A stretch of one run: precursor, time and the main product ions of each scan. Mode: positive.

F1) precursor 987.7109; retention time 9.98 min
226.951 473
505.335 236
679.456 322
853.582 241
911.623 310
965.646 361
966.159 226
966.642 234
986.184 234
987.711 999

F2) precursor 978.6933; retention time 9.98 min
117.090 130
226.953 386
362.922 154
505.337 150
952.162 128
974.664 906
975.163 999
975.672 498
976.165 240
976.683 136

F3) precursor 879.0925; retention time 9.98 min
158.967 112
226.948 189
560.541 75
668.122 77
826.574 87
843.558 69
844.571 67
856.086 93
860.909 61
879.099 999

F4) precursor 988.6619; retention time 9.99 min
226.950 59
447.293 39
737.504 41
795.551 39
853.593 39
965.657 39
966.166 56
986.185 50
986.674 46
988.665 999

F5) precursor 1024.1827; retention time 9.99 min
226.952 143
365.134 45
988.660 225
989.163 197
989.680 866
990.185 999
990.692 539
991.188 223
991.697 129
1024.185 80

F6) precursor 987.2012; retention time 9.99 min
226.953 217
505.339 272
621.417 451
679.464 376
737.501 414
795.537 278
853.581 240
965.664 491
966.152 360
987.208 999

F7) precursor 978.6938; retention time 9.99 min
226.951 464
362.921 152
447.294 115
563.379 123
679.460 143
737.507 115
974.663 464
975.165 999
975.673 529
976.168 218

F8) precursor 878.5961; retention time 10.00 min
200.946 100
226.949 257
336.923 84
845.083 88
855.590 124
856.590 79
868.775 80
875.595 169
876.597 97
878.596 999

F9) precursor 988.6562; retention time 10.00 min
226.955 82
505.339 51
737.496 50
795.534 55
853.573 46
965.659 67
966.152 65
986.178 88
986.686 87
988.662 999

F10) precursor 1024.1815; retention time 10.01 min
226.950 251
362.924 64
988.648 227
989.160 232
989.684 999
990.189 970
990.686 620
991.190 222
991.686 77
1024.188 73

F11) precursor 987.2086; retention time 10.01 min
226.951 391
505.337 389
621.422 470
679.458 359
737.500 514
795.536 402
853.588 527
965.665 363
966.159 507
987.208 999

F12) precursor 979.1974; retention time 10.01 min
101.095 322
117.089 318
175.132 504
226.951 999
362.926 424
505.333 318
974.653 395
975.160 958
975.670 604
976.161 388

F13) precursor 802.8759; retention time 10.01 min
158.963 121
226.949 562
362.926 149
430.914 219
783.542 951
783.871 935
784.205 511
784.542 309
800.537 127
802.881 999

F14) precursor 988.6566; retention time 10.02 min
226.951 94
389.245 38
505.333 45
737.492 40
795.544 47
965.661 64
966.160 58
966.664 33
986.680 70
988.661 999

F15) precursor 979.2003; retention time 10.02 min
87.045 268
99.083 311
226.952 999
273.190 331
362.923 396
679.468 364
853.590 309
974.669 391
975.168 778
975.657 302

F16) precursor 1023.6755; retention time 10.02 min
158.965 58
226.948 100
988.659 238
989.158 247
989.686 952
990.187 999
990.691 516
991.192 210
991.693 82
1023.685 85

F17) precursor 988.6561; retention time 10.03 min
226.953 72
621.414 31
737.488 42
911.620 30
965.654 54
966.179 32
966.660 36
986.185 74
986.691 73
988.664 999

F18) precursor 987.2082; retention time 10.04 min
226.949 514
505.331 319
679.462 399
737.502 293
795.536 441
796.540 347
965.655 703
966.156 774
966.663 291
987.212 999

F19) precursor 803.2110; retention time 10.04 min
158.964 132
226.949 454
362.931 134
430.913 127
783.542 711
783.872 834
784.205 617
784.540 180
801.219 141
803.220 999

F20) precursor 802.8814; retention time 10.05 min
226.951 530
430.913 225
498.896 172
783.544 418
783.878 541
784.206 561
784.541 256
800.536 126
800.916 148
802.881 999

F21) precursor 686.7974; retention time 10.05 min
226.951 36
666.776 35
667.105 31
667.455 999
667.789 968
668.122 332
668.459 214
668.797 61
669.132 48
686.800 318

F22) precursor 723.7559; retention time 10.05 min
226.955 147
667.453 977
667.789 999
668.118 466
668.460 235
669.116 88
685.428 374
686.432 103
720.141 105
720.471 101

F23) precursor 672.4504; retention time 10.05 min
158.965 45
668.129 60
668.459 373
668.791 999
669.128 463
669.435 92
669.786 38
669.938 69
670.431 67
672.451 100

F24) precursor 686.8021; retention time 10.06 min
666.771 62
667.111 66
667.455 999
667.789 946
668.044 27
668.124 528
668.459 246
668.799 34
684.464 34
686.800 395

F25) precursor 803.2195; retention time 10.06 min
158.962 189
226.950 441
362.922 127
498.899 165
667.452 106
783.544 391
783.877 583
784.205 432
784.538 183
803.212 999

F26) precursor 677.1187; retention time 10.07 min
158.962 83
226.950 281
337.105 233
365.136 544
366.138 141
573.374 65
631.408 108
673.782 82
675.448 255
677.120 999

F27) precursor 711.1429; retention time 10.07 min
226.948 172
667.464 713
667.789 919
668.126 364
675.448 166
686.140 191
686.453 322
686.801 385
687.137 252
711.141 999

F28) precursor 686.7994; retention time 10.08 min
158.966 25
226.951 55
233.181 23
666.775 45
667.456 978
667.789 999
668.125 607
668.460 209
668.790 40
686.799 767

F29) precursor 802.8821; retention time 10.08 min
226.950 362
362.924 68
430.912 103
498.900 111
783.545 215
783.871 372
784.205 136
784.545 123
800.555 68
802.883 999

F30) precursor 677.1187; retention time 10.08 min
200.952 132
226.948 89
337.105 253
365.134 523
404.907 123
515.732 79
673.453 117
673.783 115
675.436 338
677.118 999

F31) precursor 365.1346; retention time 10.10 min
90.977 182
158.962 113
159.972 8
163.000 19
226.950 207
228.955 16
252.876 11
363.177 13
363.241 20
365.134 999

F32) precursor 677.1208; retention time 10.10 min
115.074 72
117.086 67
226.951 171
285.855 67
337.097 227
365.135 349
437.275 71
445.277 64
675.453 82
677.119 999

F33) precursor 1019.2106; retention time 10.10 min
158.963 131
226.950 237
988.685 79
989.168 147
989.686 476
990.197 515
990.694 328
991.207 105
1017.699 567
1019.203 999

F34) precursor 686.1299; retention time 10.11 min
226.951 68
389.248 41
447.287 43
505.337 50
667.458 435
667.790 515
668.124 221
668.457 76
668.785 48
686.131 999

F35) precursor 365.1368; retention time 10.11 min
90.976 169
129.996 14
158.964 168
162.997 13
226.950 209
243.104 13
252.880 13
327.273 9
363.245 28
365.134 999

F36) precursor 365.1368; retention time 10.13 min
90.977 193
158.963 172
162.998 21
199.076 11
226.949 171
227.961 12
325.133 10
363.211 15
363.252 15
365.135 999

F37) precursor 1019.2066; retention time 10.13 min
158.961 77
226.950 97
430.908 46
989.680 166
990.186 137
990.680 85
991.190 38
1016.723 38
1017.694 495
1019.205 999

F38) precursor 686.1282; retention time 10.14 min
389.250 32
438.282 32
667.460 212
667.784 188
668.122 136
668.454 62
679.464 40
683.450 34
684.473 43
686.127 999

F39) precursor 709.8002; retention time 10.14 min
226.952 97
243.939 84
365.135 189
686.135 358
686.466 282
686.802 999
687.135 963
687.469 334
687.792 199
707.487 128

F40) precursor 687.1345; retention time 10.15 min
99.081 11
226.948 16
667.456 59
667.788 64
668.125 47
668.454 21
679.464 10
685.145 12
685.437 67
687.135 999

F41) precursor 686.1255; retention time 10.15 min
226.951 45
505.331 27
621.410 32
661.451 27
667.455 136
667.792 114
668.124 78
668.458 40
683.449 33
686.126 999

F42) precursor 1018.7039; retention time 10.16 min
226.951 82
737.505 26
988.662 16
989.683 34
990.173 20
994.685 18
1015.724 22
1016.217 13
1016.713 24
1018.702 999

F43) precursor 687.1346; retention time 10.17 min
117.092 8
244.166 10
667.453 50
667.786 24
668.120 18
679.459 11
685.141 9
685.432 46
685.478 24
687.135 999

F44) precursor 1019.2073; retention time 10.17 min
158.964 36
200.954 18
226.950 48
989.692 36
990.178 23
995.172 32
1016.221 26
1016.734 23
1017.688 310
1019.207 999

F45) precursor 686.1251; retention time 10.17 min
387.242 39
389.247 48
438.281 34
447.289 39
603.409 33
667.459 82
667.780 101
668.122 46
679.457 60
686.127 999

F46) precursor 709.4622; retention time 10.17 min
226.954 70
365.134 86
686.123 223
686.459 299
686.802 990
687.134 999
687.471 701
687.801 274
688.136 70
706.133 67

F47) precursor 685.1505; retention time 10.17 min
226.949 659
305.869 755
387.236 613
389.245 771
438.286 639
447.289 669
563.379 669
621.418 781
667.453 999
679.459 750

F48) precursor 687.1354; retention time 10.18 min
87.043 8
99.079 7
117.091 13
186.123 8
667.454 13
667.796 15
679.459 10
685.150 12
685.434 40
687.135 999

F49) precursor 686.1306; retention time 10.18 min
87.042 34
226.947 40
563.374 41
621.421 37
667.449 68
667.795 67
668.114 38
679.465 38
684.474 56
686.123 999

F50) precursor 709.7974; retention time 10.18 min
365.133 127
686.120 206
686.457 284
686.801 999
687.136 935
687.473 705
687.803 251
688.134 117
706.131 65
709.801 49

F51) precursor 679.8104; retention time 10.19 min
226.951 91
337.106 90
365.131 290
389.249 94
438.285 131
676.786 627
677.117 999
677.454 557
677.788 206
678.120 145

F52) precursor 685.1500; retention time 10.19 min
117.091 638
215.145 500
226.947 442
305.870 524
325.214 446
505.339 567
563.373 535
667.452 567
679.462 656
685.154 999

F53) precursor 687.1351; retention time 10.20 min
325.214 7
447.292 6
667.449 8
667.786 9
668.125 6
679.463 9
685.152 8
685.435 24
685.482 12
687.136 999

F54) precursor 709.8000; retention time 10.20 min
226.947 32
365.136 55
686.122 148
686.458 101
686.799 999
687.134 615
687.471 534
687.802 241
688.141 59
706.135 34

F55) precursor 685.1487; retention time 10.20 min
81.032 612
267.175 732
325.213 727
445.278 649
505.334 842
525.346 608
563.375 658
621.421 856
679.464 700
685.151 999

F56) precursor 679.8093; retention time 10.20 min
99.081 154
247.831 152
306.204 151
337.101 173
365.135 281
409.266 271
676.785 603
677.120 999
677.454 924
677.788 366

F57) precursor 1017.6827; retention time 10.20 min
226.946 75
447.279 38
563.367 32
988.656 32
994.676 59
995.172 31
995.680 32
1015.207 38
1015.698 37
1017.685 999

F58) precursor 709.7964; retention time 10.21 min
686.119 83
686.456 92
686.802 843
687.138 999
687.470 596
687.804 239
688.136 65
688.471 45
706.128 38
706.473 36

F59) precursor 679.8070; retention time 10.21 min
117.089 204
337.102 419
365.137 483
467.312 210
496.329 238
676.783 798
677.119 999
677.405 410
677.452 757
677.792 289

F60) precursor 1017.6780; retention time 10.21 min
226.946 127
362.924 49
430.912 54
621.424 49
737.492 50
994.677 87
995.177 72
1015.199 62
1015.698 94
1017.684 999

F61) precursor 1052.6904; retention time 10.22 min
226.950 299
1017.682 482
1018.179 418
1018.703 999
1019.006 73
1019.205 823
1019.361 77
1019.709 565
1020.206 209
1020.714 92

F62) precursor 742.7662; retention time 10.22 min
226.949 241
667.467 155
686.801 999
687.132 850
687.469 694
687.782 169
688.139 194
739.488 248
739.819 208
740.143 126

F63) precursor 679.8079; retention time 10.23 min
186.122 256
226.951 262
247.828 275
267.174 309
365.134 651
438.286 366
676.785 603
677.126 999
677.410 442
677.457 713

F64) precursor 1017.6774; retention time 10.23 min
226.949 105
621.417 39
795.536 41
911.618 43
994.666 93
995.193 43
995.664 75
1015.210 65
1015.709 74
1017.683 999

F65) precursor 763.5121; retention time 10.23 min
101.070 999
102.075 52
158.961 56
226.951 137
352.896 42
362.925 43
686.802 59
687.135 48
687.475 87
763.512 115

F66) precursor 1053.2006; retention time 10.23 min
226.953 329
362.925 108
1017.679 265
1018.190 310
1018.702 999
1019.203 875
1019.714 570
1020.199 257
1020.709 111
1053.203 111

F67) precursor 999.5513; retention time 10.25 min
226.951 49
337.103 999
338.108 132
339.109 27
685.434 167
686.437 62
687.440 24

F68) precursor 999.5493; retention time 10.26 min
226.950 42
337.104 999
338.106 198
685.434 197
686.436 104
999.545 23

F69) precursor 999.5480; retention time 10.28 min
226.950 38
337.103 999
338.106 199
339.109 27
685.432 185
686.433 60
687.440 21
999.545 20

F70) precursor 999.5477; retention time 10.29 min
226.949 43
337.103 999
338.107 206
339.110 37
685.435 178
686.436 67

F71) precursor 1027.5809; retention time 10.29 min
158.964 44
226.949 141
362.237 41
362.927 37
365.135 999
366.138 234
367.140 25
685.440 74
686.456 26
1025.678 83

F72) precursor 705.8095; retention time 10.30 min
226.950 147
362.923 64
430.909 106
498.902 38
686.803 850
687.136 999
687.472 455
687.805 227
688.137 46
705.809 121

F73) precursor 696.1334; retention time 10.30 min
158.963 166
226.954 521
362.928 160
437.280 189
438.270 137
488.873 209
692.460 547
692.799 418
693.454 301
696.133 999

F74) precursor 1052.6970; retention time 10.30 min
226.950 213
1017.681 195
1018.172 157
1018.700 895
1019.213 999
1019.709 682
1020.211 230
1020.729 128
1048.730 78
1052.705 148

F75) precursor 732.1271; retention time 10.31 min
226.950 744
430.912 452
686.800 852
687.137 792
687.461 999
687.804 421
688.452 237
728.479 236
730.154 514
730.496 695

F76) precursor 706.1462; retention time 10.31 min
226.950 150
362.924 60
430.912 119
686.451 43
686.801 961
687.137 999
687.470 644
687.807 179
688.142 86
706.151 188

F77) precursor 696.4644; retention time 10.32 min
90.975 74
158.964 140
216.925 90
226.948 367
285.848 82
496.338 71
692.461 93
692.793 155
693.455 125
696.471 999

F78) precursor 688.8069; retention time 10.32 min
685.434 87
686.120 20
686.439 69
686.801 855
687.137 999

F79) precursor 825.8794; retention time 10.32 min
164.146 185
226.953 260
686.429 115
802.884 999
803.218 838
803.554 706
803.882 410
804.217 131
821.889 136
823.541 140

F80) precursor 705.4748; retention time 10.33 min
158.962 79
226.950 279
362.924 94
365.134 57
430.910 141
686.802 999
687.139 997
687.471 573
687.805 231
705.472 388

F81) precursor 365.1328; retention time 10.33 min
90.975 178
158.963 136
226.950 211
227.954 12
245.032 12
297.045 11
307.295 10
363.220 10
363.249 12
365.135 999

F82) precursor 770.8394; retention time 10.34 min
90.976 106
158.962 260
226.951 999
294.938 99
362.927 255
430.914 287
498.898 225
566.883 228
634.899 122
686.808 99

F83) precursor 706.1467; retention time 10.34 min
158.966 59
226.950 175
362.920 48
430.914 151
686.801 999
687.135 945
687.471 664
687.805 355
688.144 69
706.149 564

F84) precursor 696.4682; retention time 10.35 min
117.088 34
158.959 59
226.951 197
362.922 125
420.887 45
430.920 78
692.799 75
693.457 65
694.477 42
696.467 999

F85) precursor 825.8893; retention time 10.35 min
226.950 141
802.885 411
803.217 999
803.550 638
803.885 286
804.227 149
804.553 93
821.891 101
822.216 223
823.554 80

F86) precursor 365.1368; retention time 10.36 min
90.976 187
92.978 10
158.964 206
159.969 10
162.997 10
184.889 12
226.950 168
227.954 11
363.240 31
365.134 999

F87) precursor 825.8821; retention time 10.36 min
226.949 220
687.143 68
802.890 595
803.221 999
803.553 732
803.887 378
804.224 83
822.216 188
822.559 69
823.552 117

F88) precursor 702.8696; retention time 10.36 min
158.963 555
226.950 999
294.939 140
362.925 481
430.913 669
498.897 132
566.892 258
686.795 249
699.458 265
700.472 130

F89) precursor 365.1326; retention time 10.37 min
90.976 195
158.964 181
162.997 19
226.949 266
227.950 13
228.953 14
230.991 14
298.966 11
327.325 11
365.134 999

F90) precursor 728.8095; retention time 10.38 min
685.432 999
686.435 517
686.802 172
687.142 128
705.476 152
705.812 160
706.150 312
706.487 232
706.814 130
725.150 110

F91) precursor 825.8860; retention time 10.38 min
158.966 86
226.950 157
802.888 904
803.223 999
803.559 734
803.881 513
804.230 270
821.555 105
822.222 322
822.552 185

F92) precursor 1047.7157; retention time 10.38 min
158.961 101
226.949 163
298.979 59
1018.700 203
1019.203 246
1019.712 93
1023.693 54
1044.213 46
1044.699 59
1047.721 999

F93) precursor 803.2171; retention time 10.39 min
226.950 43
362.922 9
430.914 14
498.896 17
566.890 9
583.893 8
687.138 9
801.231 21
801.570 44
803.220 999

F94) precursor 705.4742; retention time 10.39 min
158.962 130
226.951 363
294.936 40
362.925 91
430.913 203
686.803 517
687.136 518
687.471 241
687.808 93
705.472 999

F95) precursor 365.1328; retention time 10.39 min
90.976 226
91.981 14
158.964 181
162.998 29
226.950 225
227.953 19
231.089 14
243.095 15
363.246 31
365.133 999

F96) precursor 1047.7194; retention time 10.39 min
226.952 177
1018.199 42
1018.715 127
1019.201 110
1019.717 59
1020.220 49
1024.694 38
1044.218 45
1044.736 58
1047.718 999

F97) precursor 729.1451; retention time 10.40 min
685.435 999
686.437 580
687.449 116
705.477 256
705.802 366
706.147 710
706.482 469
706.820 320
707.150 175
727.476 293

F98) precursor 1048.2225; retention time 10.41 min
226.951 80
1018.196 33
1018.700 118
1019.209 175
1019.708 40
1023.693 36
1044.742 44
1045.238 39
1046.709 748
1048.226 999

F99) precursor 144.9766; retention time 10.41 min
121.965 999
123.965 29
131.961 105

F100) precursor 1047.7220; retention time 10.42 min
226.951 152
362.920 43
1018.703 80
1019.211 47
1019.718 37
1023.703 30
1024.191 30
1024.713 28
1044.743 43
1047.721 999

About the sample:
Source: Homo sapiens
Mass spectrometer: maXis
Study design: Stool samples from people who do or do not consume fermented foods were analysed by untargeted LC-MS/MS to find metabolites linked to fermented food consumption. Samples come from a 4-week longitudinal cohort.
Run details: material: feces
Title: Danone fermentation study
MassIVE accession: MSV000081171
